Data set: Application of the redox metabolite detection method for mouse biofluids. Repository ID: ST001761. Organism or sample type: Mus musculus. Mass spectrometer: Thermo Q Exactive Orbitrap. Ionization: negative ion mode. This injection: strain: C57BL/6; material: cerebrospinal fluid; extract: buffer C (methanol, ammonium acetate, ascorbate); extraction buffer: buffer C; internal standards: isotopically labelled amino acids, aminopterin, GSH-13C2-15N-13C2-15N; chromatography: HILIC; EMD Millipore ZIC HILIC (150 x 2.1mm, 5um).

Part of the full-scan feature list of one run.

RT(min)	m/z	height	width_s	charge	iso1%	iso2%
6.49	221.182	2.7e4	11	-	-	-
6.49	299.045	1.9e4	17	-	-	-
6.49	156.030	1.9e4	20	-	-	-
6.49	248.963	1.7e4	8	-	-	-
6.52	96.977	1.0e5	17	-	-	-
6.52	189.041	9.6e4	12	-	-	-
6.52	353.037	6.6e4	9	1	12	-
6.52	125.097	1.7e4	14	-	-	-
6.54	71.014	1.1e5	15	-	-	-
6.54	242.078	7.2e4	21	1	18	-
6.54	134.047	4.3e4	6	-	-	-
6.54	394.965	3.0e4	4	-	-	-
6.54	269.212	2.5e4	3	-	-	-
6.54	313.004	2.1e4	22	-	-	-
6.54	136.974	2.0e4	6	-	-	-
6.54	218.031	1.8e4	9	-	-	-
6.54	206.031	1.8e4	20	-	-	-
6.54	166.015	1.8e4	6	-	-	-
6.54	337.206	1.7e4	35	-	-	-
6.54	238.128	1.6e4	9	-	-	-
6.54	102.028	1.6e4	17	-	-	-
6.57	103.999	3.7e4	89	-	-	-
6.57	188.939	3.2e4	17	-	-	-
6.57	187.061	2.4e4	15	-	-	-
6.57	86.025	2.0e4	15	-	-	-
6.57	166.996	1.9e4	9	-	-	-
6.57	123.008	1.9e4	8	-	-	-
6.57	232.925	1.7e4	6	-	-	-
6.57	464.991	1.7e4	6	-	-	-
6.59	367.359	2.1e4	23	-	-	-
6.59	153.092	2.1e4	15	-	-	-
6.59	222.098	1.9e4	5	-	-	-
6.59	206.950	1.7e4	9	-	-	-
6.62	166.041	3.7e4	87	-	-	-
6.62	201.113	2.2e4	15	-	-	-
6.62	105.056	2.0e4	29	-	-	-
6.62	168.013	1.8e4	9	-	-	-
6.64	134.047	3.2e4	8	-	-	-
6.64	305.212	3.1e4	24	-	-	-
6.64	212.018	2.0e4	23	-	-	-
6.64	228.932	2.0e4	6	-	-	-
6.66	394.965	2.9e4	5	-	-	-
6.66	373.022	2.2e4	18	-	-	-
6.67	135.945	8.0e4	116	-	-	-
6.67	235.121	4.5e4	71	-	-	-
6.67	93.019	4.3e4	15	-	-	-
6.67	169.123	3.9e4	95	-	-	-
6.67	137.941	3.5e4	95	-	-	-
6.67	77.970	2.6e4	14	-	-	-
6.67	153.031	2.5e4	11	-	-	-
6.67	304.989	2.3e4	9	-	-	-
6.67	388.022	1.7e4	12	-	-	-
6.67	227.129	1.6e4	23	-	-	-
6.69	129.014	8.1e4	14	-	-	-
6.69	143.035	4.2e4	23	-	-	-
6.69	182.989	2.0e4	8	-	-	-
6.72	191.010	8.0e4	17	-	-	-
6.72	191.027	6.8e4	17	-	-	-
6.72	129.024	6.3e4	24	-	-	-
6.72	151.076	2.8e4	27	-	-	-
6.72	601.028	2.6e4	6	-	-	-
6.72	94.038	2.0e4	9	-	-	-
6.74	509.002	2.2e4	14	-	-	-
6.74	343.029	1.4e5	17	1	17	-
6.74	243.062	9.7e4	21	-	-	-
6.74	281.028	8.3e4	18	-	-	-
6.74	293.997	6.2e4	21	-	-	-
6.74	217.016	5.8e4	17	-	-	-
6.74	423.040	3.9e4	20	-	-	-
6.74	173.026	3.4e4	15	-	-	-
6.74	134.047	3.3e4	8	-	-	-
6.74	365.011	3.1e4	15	-	-	-
6.74	275.002	2.6e4	8	-	-	-
6.74	641.022	2.4e4	9	-	-	-
6.74	157.051	2.3e4	36	-	-	-
6.74	366.990	2.2e4	22	-	-	-
6.74	139.077	2.0e4	27	-	-	-
6.74	118.999	1.9e4	11	-	-	-
6.74	192.103	1.9e4	6	-	-	-
6.74	112.040	1.7e4	11	-	-	-
6.74	224.028	1.7e4	6	-	-	-
6.74	326.997	1.7e4	12	-	-	-
6.76	348.979	5.1e4	32	1	17	-
6.77	372.971	6.6e4	22	-	-	-
6.77	427.011	6.6e4	15	-	-	-
6.77	619.040	6.2e4	11	-	-	-
6.77	361.039	5.4e4	15	-	-	-
6.77	425.004	3.6e4	9	-	-	-
6.77	92.025	3.1e4	89	-	-	-
6.77	275.021	3.1e4	5	-	-	-
6.77	448.993	2.8e4	16	-	-	-
6.77	251.004	2.2e4	12	-	-	-
6.77	244.985	2.1e4	9	-	-	-
6.77	408.047	1.9e4	17	-	-	-
6.79	191.029	9.0e4	18	-	-	-
6.79	421.003	3.1e4	9	-	-	-
6.79	112.004	2.5e4	23	-	-	-
6.79	169.098	2.4e4	20	-	-	-
6.79	265.164	1.9e4	8	-	-	-
6.79	74.025	1.7e4	9	-	-	-
6.82	86.000	9.6e4	6	-	-	-
6.82	252.994	7.8e4	23	-	-	-
6.82	129.024	7.7e4	18	-	-	-
6.82	409.044	7.3e4	3	-	-	-
6.82	394.965	7.3e4	6	-	-	-
6.82	129.015	5.3e4	15	-	-	-
6.82	224.083	4.8e4	6	-	-	-
6.82	185.007	2.9e4	14	-	-	-
6.82	121.041	2.3e4	23	-	-	-
6.82	145.087	1.9e4	33	-	-	-
6.82	116.983	1.9e4	9	-	-	-
6.82	123.008	1.9e4	14	-	-	-
6.82	194.027	1.8e4	8	-	-	-
6.82	213.150	1.8e4	12	-	-	-
6.82	240.059	1.7e4	10	-	-	-
6.84	96.985	3.8e4	91	-	-	-
6.84	133.066	2.3e4	54	-	-	-
6.84	261.006	2.2e4	9	-	-	-
6.84	183.139	2.1e4	17	-	-	-
6.84	168.013	2.0e4	20	-	-	-
6.84	311.296	1.9e4	14	-	-	-
6.87	93.019	4.1e4	23	-	-	-
6.87	390.049	3.7e4	11	-	-	-
6.87	223.134	2.7e4	11	-	-	-
6.87	404.045	2.6e4	12	-	-	-
6.87	105.936	2.5e4	62	-	-	-
6.87	409.001	2.4e4	5	-	-	-
6.87	371.975	2.3e4	20	-	-	-
6.87	113.996	1.9e4	9	-	-	-
6.87	340.949	1.7e4	5	-	-	-
6.87	466.989	1.6e4	5	-	-	-
6.89	80.965	1.3e5	124	-	-	-
6.89	151.026	8.1e4	17	-	-	-
6.89	318.966	3.6e4	29	-	-	-
6.89	166.023	2.6e4	15	-	-	-
6.89	388.972	2.3e4	18	-	-	-
6.89	74.994	2.2e4	14	-	-	-
6.89	77.970	2.2e4	21	-	-	-
6.89	166.015	2.1e4	15	-	-	-
6.89	173.118	2.0e4	11	-	-	-
6.89	223.077	1.7e4	23	-	-	-
6.89	146.018	1.6e4	8	-	-	-
6.92	169.087	3.3e4	6	-	-	-
6.92	111.045	2.6e4	95	-	-	-
6.92	348.029	2.2e4	18	-	-	-
6.94	152.996	5.5e4	8	-	-	-
6.94	212.018	3.6e4	11	-	-	-
6.94	125.097	2.5e4	68	-	-	-
6.94	187.061	2.4e4	18	-	-	-
6.94	304.068	2.2e4	18	-	-	-
6.97	96.977	9.7e4	6	-	-	-
6.97	129.025	3.1e4	23	-	-	-
6.97	182.964	3.1e4	48	-	-	-
6.97	216.015	2.0e4	17	-	-	-
6.97	238.128	1.7e4	17	-	-	-
6.99	204.913	2.4e4	50	-	-	-
6.99	454.920	1.7e4	12	-	-	-
6.99	233.191	1.6e4	8	-	-	-
7.02	187.098	6.9e4	18	-	-	-
7.02	152.996	5.5e4	8	-	-	-
7.02	255.019	2.6e4	5	-	-	-
7.02	112.999	2.1e4	14	-	-	-
7.02	182.989	2.0e4	14	-	-	-
7.02	275.997	1.8e4	15	-	-	-
7.04	134.047	3.5e4	9	-	-	-
7.04	244.046	2.5e4	11	-	-	-
7.04	197.155	2.2e4	9	-	-	-
7.07	162.960	3.9e4	48	-	-	-
7.07	169.087	3.3e4	12	-	-	-
7.07	299.044	2.8e4	3	-	-	-
7.07	221.182	2.8e4	15	-	-	-
7.07	207.139	2.6e4	24	-	-	-
7.09	152.981	1.0e5	89	-	-	-
7.09	236.005	7.1e4	22	-	-	-
7.09	188.939	6.5e4	53	-	-	-
7.09	198.005	2.6e4	17	-	-	-
7.09	408.059	2.4e4	5	-	-	-
7.09	146.018	2.4e4	15	-	-	-
7.09	123.056	2.2e4	14	-	-	-
7.09	208.046	2.0e4	30	-	-	-
7.09	196.011	1.7e4	12	-	-	-
7.09	130.051	1.7e4	12	-	-	-
7.11	390.049	2.3e4	7	-	-	-
7.12	116.072	1.0e5	18	-	-	-
7.12	330.047	5.2e4	4	-	-	-
7.12	149.010	4.0e4	103	-	-	-
7.12	154.947	3.3e4	62	-	-	-
7.12	213.143	2.6e4	24	-	-	-
7.12	332.063	2.5e4	8	-	-	-
7.12	313.004	2.4e4	15	-	-	-
7.12	143.035	2.2e4	8	-	-	-
7.12	144.976	2.1e4	14	-	-	-
7.12	164.057	2.0e4	39	-	-	-
7.12	275.041	1.9e4	20	-	-	-
7.12	232.925	1.8e4	6	-	-	-
7.14	122.968	6.5e4	53	-	-	-
7.14	206.950	4.5e4	48	-	-	-
7.14	215.020	2.9e4	18	-	-	-
7.14	199.134	2.5e4	48	-	-	-
7.14	298.914	2.3e4	6	-	-	-
